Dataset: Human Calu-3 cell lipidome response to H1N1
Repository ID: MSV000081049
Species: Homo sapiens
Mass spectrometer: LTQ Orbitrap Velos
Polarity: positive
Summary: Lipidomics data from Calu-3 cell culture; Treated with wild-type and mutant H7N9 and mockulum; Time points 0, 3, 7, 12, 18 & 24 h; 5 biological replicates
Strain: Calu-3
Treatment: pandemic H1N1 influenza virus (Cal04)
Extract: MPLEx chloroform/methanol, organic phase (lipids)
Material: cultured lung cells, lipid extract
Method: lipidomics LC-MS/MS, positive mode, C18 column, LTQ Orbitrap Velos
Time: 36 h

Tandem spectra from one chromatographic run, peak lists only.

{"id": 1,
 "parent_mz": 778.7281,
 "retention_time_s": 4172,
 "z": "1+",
 "peaks": [[162.8651,1],[184.0728,100],[185.0766,26],[186.0774,11],[207.9640,2],[255.9881,1],[396.9078,1],[430.7437,1],[654.6136,4]]}

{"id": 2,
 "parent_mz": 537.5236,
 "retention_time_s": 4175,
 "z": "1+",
 "peaks": [[125.0209,10],[137.1161,9],[165.0831,9],[183.0417,7],[193.1971,9],[225.1993,34],[236.1713,6],[239.2098,26],[240.2346,7],[253.3034,10],[263.2227,11],[281.3077,50],[282.1966,15],[299.2675,8],[313.2793,7],[504.2030,8],[509.4548,13],[519.9683,100]]}

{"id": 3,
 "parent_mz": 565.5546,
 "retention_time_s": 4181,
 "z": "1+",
 "peaks": [[123.0948,100],[141.0654,37],[149.9741,32],[169.1788,37],[266.3190,50],[291.3099,34],[353.0334,30],[354.0948,26],[401.3805,29],[419.0382,29],[505.4857,46],[519.2948,51],[529.8531,88],[543.2939,28]]}

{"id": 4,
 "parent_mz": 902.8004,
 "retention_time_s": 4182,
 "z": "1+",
 "peaks": [[563.7065,55],[564.6192,100],[571.6273,17],[579.6557,15],[590.7125,24],[597.6127,16],[599.6089,51],[602.6525,19],[603.6201,23],[604.6221,14],[621.6348,54],[623.5315,15],[625.7532,11],[629.6410,11],[647.6859,52],[843.8002,45],[885.0479,17],[885.8500,85]]}

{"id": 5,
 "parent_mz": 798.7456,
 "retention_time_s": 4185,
 "peaks": [[184.0993,5],[495.6044,1],[496.6050,5],[497.5911,4],[510.5889,1],[523.5448,26],[524.5409,92],[525.5255,100],[538.5867,3],[539.6064,5],[551.5793,17],[552.5601,49],[553.5547,67],[580.6219,2],[581.5715,4],[591.7751,1],[739.5509,9],[780.6912,2]]}

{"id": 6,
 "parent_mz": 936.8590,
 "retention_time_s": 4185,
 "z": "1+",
 "peaks": [[283.2133,27],[311.3162,55],[491.0901,27],[532.6857,31],[577.5825,26],[590.4155,21],[591.5732,27],[623.5343,20],[625.8275,19],[634.4583,22],[637.6816,20],[683.1462,30],[714.7798,20],[854.6427,21],[877.6790,100],[890.1315,23],[919.9353,82],[933.3827,28]]}

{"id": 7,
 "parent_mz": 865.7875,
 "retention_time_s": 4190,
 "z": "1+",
 "peaks": [[552.5846,32],[553.9976,23],[571.4969,34],[583.6633,78],[584.5260,32],[587.5498,34],[609.6118,100],[610.4809,22],[623.5314,25],[625.3707,50],[679.8346,31],[683.3972,36],[749.8873,29],[781.5576,23],[783.7253,21],[805.6086,23],[807.9639,26],[847.8040,25]]}

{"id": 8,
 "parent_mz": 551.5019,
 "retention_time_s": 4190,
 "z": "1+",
 "peaks": [[123.0703,9],[137.0412,12],[139.1244,4],[151.1544,5],[211.1522,16],[212.1842,10],[237.2147,8],[238.2652,6],[239.1972,100],[240.2481,4],[265.2007,12],[266.2271,14],[267.2455,12],[285.2922,4],[286.2426,3],[297.2118,5],[321.2479,3],[495.2879,6]]}

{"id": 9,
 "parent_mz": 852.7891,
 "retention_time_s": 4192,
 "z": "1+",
 "peaks": [[543.5010,2],[549.5375,10],[550.6055,1],[571.5234,100],[572.6141,9],[575.5872,3],[577.5842,4],[597.5164,37],[598.6756,4],[599.5450,39],[600.5312,3],[603.6508,4],[625.5538,30],[626.5731,3],[794.7206,2]]}

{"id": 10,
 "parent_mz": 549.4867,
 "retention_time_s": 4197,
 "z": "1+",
 "peaks": [[121.0997,14],[123.1638,17],[135.1181,23],[137.0768,16],[149.1493,17],[151.1367,7],[163.1553,8],[211.1487,56],[219.2445,20],[237.2198,75],[265.2341,100],[266.2067,6],[285.2708,18],[293.2584,12],[295.3193,6],[313.2455,41],[475.5669,16],[493.5185,5]]}

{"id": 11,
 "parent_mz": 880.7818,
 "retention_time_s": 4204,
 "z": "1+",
 "peaks": [[184.0384,11],[575.6471,6],[576.5759,8],[577.5961,5],[578.6467,5],[597.5662,93],[598.5745,100],[599.5674,46],[600.5804,52],[601.6837,8],[602.6336,5],[604.6515,4],[623.5658,48],[624.6134,60],[625.6540,27],[626.6285,29],[652.7064,7],[821.8085,6]]}

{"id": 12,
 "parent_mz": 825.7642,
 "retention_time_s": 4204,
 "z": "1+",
 "peaks": [[487.3420,15],[513.6726,13],[524.6825,45],[525.6125,60],[526.5366,15],[550.6376,66],[551.6000,100],[552.5907,93],[553.5342,60],[554.5767,36],[569.8774,16],[570.6110,13],[579.5229,27],[580.6141,16],[766.7217,45],[807.8652,33],[808.7928,31],[809.8003,12]]}

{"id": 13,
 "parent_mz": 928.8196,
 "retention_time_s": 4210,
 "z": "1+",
 "peaks": [[599.5900,2],[600.5271,3],[601.5267,5],[602.5712,9],[603.5503,12],[604.5844,8],[605.5651,8],[627.6239,6],[628.6111,20],[629.5679,27],[630.5891,8],[631.5938,10],[647.5948,2],[673.6868,1],[893.7755,8],[910.8851,6],[911.8479,100],[912.9757,1]]}

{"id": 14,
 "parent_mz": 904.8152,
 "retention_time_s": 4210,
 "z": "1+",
 "peaks": [[95.0853,4],[97.1008,3],[109.1012,3],[136.1195,2],[149.1327,2],[184.0728,100],[260.8831,2],[265.2525,3],[546.5891,2],[601.5154,8],[602.5230,4],[603.5263,9],[604.5283,11],[605.5348,9],[606.5477,3],[607.5448,3],[623.4979,7],[625.5213,4]]}

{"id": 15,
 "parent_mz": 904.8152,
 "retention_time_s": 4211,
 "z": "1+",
 "peaks": [[597.5364,6],[599.5881,6],[601.6031,10],[602.5560,3],[603.5994,11],[604.5710,12],[605.5847,10],[606.5928,3],[607.6349,2],[621.5900,3],[623.5554,100],[624.5917,2],[625.5718,42],[649.5574,10],[651.6047,3],[869.9138,2],[887.1440,2],[887.8539,17]]}

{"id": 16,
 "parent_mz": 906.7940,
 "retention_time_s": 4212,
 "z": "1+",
 "peaks": [[577.6866,6],[597.6292,6],[598.5224,7],[599.5630,11],[600.5927,22],[601.5736,11],[602.5844,8],[622.5789,6],[623.5649,48],[624.5768,100],[625.5618,76],[626.5591,50],[627.5833,30],[650.6088,21],[651.5615,15],[652.6554,6],[889.9445,8],[890.9347,8]]}

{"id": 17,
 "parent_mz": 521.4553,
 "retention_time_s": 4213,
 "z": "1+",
 "peaks": [[109.0683,23],[123.0795,46],[151.1808,16],[183.1813,47],[205.2312,11],[209.2279,37],[219.1207,21],[221.2611,20],[237.2595,100],[252.2844,18],[265.2526,43],[299.2811,29],[313.3424,46],[320.7108,13],[433.4422,14],[445.3733,23],[477.2737,22],[512.2044,18]]}

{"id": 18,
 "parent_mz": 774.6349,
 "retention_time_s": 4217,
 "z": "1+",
 "peaks": [[184.0565,100],[340.2496,8],[461.2646,13],[486.7662,4],[501.5158,7],[506.4257,5],[536.8530,13],[539.5372,8],[576.5516,9],[657.7161,9],[672.3479,5],[674.8055,8],[717.7855,9],[744.6462,7],[750.0145,17],[752.8318,16],[754.7418,14],[756.7638,20]]}

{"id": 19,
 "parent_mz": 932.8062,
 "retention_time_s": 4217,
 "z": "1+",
 "peaks": [[95.0855,9],[121.1012,5],[184.0729,100],[600.5070,5],[602.5214,5],[603.5369,6],[604.5373,11],[623.4971,5],[624.5021,9],[625.5132,6],[626.5178,12],[627.5334,15],[628.5369,25],[629.5458,5],[630.5527,8],[649.5156,20],[650.5186,35],[652.5350,11]]}

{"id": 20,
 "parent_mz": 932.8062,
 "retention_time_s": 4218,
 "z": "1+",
 "peaks": [[587.6049,5],[599.6377,2],[611.6024,4],[621.5461,4],[623.5756,6],[624.6003,3],[625.5957,12],[626.5754,7],[649.5815,32],[650.5884,17],[651.5728,9],[652.6061,4],[653.6097,2],[675.6045,3],[676.6617,2],[915.0267,3],[915.8972,18],[932.8096,100]]}

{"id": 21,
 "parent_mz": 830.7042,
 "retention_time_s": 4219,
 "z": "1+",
 "peaks": [[184.1259,100],[460.4805,14],[543.6305,6],[579.4442,10],[773.6482,6],[801.4248,7]]}

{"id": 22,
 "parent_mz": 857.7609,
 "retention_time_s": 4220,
 "peaks": [[184.1856,79],[184.9880,13],[433.6871,11],[453.4637,13],[507.3978,13],[509.5099,13],[527.6943,30],[545.5580,11],[572.4449,12],[573.6982,16],[601.7096,100],[603.5408,10],[631.7198,7],[634.7057,10],[675.5913,6],[797.9961,7],[838.9664,23],[839.8584,37]]}

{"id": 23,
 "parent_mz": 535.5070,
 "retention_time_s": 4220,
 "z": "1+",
 "peaks": [[135.0718,27],[137.1114,11],[149.1841,21],[163.1098,11],[167.1368,10],[177.1759,16],[191.1247,10],[205.2090,11],[219.1664,14],[223.2361,13],[225.1645,16],[237.2495,11],[251.3002,11],[263.3069,12],[269.0885,12],[281.2809,32],[289.2826,61],[307.3221,100]]}

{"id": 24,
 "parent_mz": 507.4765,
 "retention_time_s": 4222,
 "peaks": [[109.0799,11],[121.1040,14],[123.0626,15],[125.1498,9],[135.1166,16],[137.0881,7],[149.0503,12],[151.1733,5],[163.1189,10],[177.2050,8],[191.2013,7],[193.2186,10],[219.1929,10],[225.1937,26],[241.1465,8],[289.3375,50],[307.2558,100],[489.4553,5]]}

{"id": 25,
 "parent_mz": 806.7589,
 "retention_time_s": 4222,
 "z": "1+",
 "peaks": [[102.0586,4],[115.8809,4],[115.9791,4],[135.9005,4],[184.0729,100],[185.0769,23],[186.0773,10],[187.9252,4],[234.9379,4],[240.1062,5],[283.1429,5],[577.4843,6],[595.4186,4],[643.7283,4],[648.2761,4],[702.4521,5],[781.7896,5],[783.5507,4]]}

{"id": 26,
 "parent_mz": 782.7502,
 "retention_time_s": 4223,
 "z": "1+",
 "peaks": [[184.0330,18],[279.2836,25],[459.2762,19],[501.4176,24],[508.7373,24],[509.5457,99],[523.5284,36],[537.5007,66],[551.6160,33],[565.7803,18],[589.7658,20],[647.1371,28],[723.5818,100],[724.5637,17],[747.5999,17],[754.5671,17],[764.7012,72],[765.5646,48]]}

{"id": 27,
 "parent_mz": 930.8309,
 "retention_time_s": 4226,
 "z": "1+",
 "peaks": [[579.6951,9],[580.6374,9],[599.5439,35],[601.4921,9],[602.6517,12],[625.6313,17],[629.6136,9],[630.7096,16],[631.6816,12],[646.6307,9],[647.6273,12],[649.5557,49],[651.5884,8],[656.7172,8],[675.6481,32],[895.9399,9],[912.9641,9],[913.8778,100]]}

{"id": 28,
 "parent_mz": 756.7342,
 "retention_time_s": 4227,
 "peaks": [[183.9804,22],[364.3853,11],[390.2766,11],[418.4381,17],[420.4847,14],[615.6905,18],[674.2518,7],[681.4941,7],[686.7538,8],[696.2079,19],[697.6630,54],[698.4469,8],[713.5311,8],[721.6489,8],[728.5565,15],[737.8204,24],[738.6622,100],[739.6565,44]]}

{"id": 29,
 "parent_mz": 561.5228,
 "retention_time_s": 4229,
 "peaks": [[135.0844,12],[137.1310,10],[149.1307,21],[163.1710,9],[165.2099,11],[177.1987,10],[191.1185,16],[219.1986,8],[225.2216,7],[233.2124,15],[237.2585,19],[263.2701,8],[279.2404,9],[289.3370,64],[295.3301,16],[305.3198,7],[307.2833,100],[319.2533,7]]}

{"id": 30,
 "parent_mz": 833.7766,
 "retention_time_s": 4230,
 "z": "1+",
 "peaks": [[108.9548,1],[124.9989,2],[184.0728,100],[185.0764,26],[186.0772,17],[186.9844,1],[265.0206,1],[331.8035,2],[339.1208,1],[416.7271,1],[523.0061,1],[678.0221,1],[823.5082,2]]}
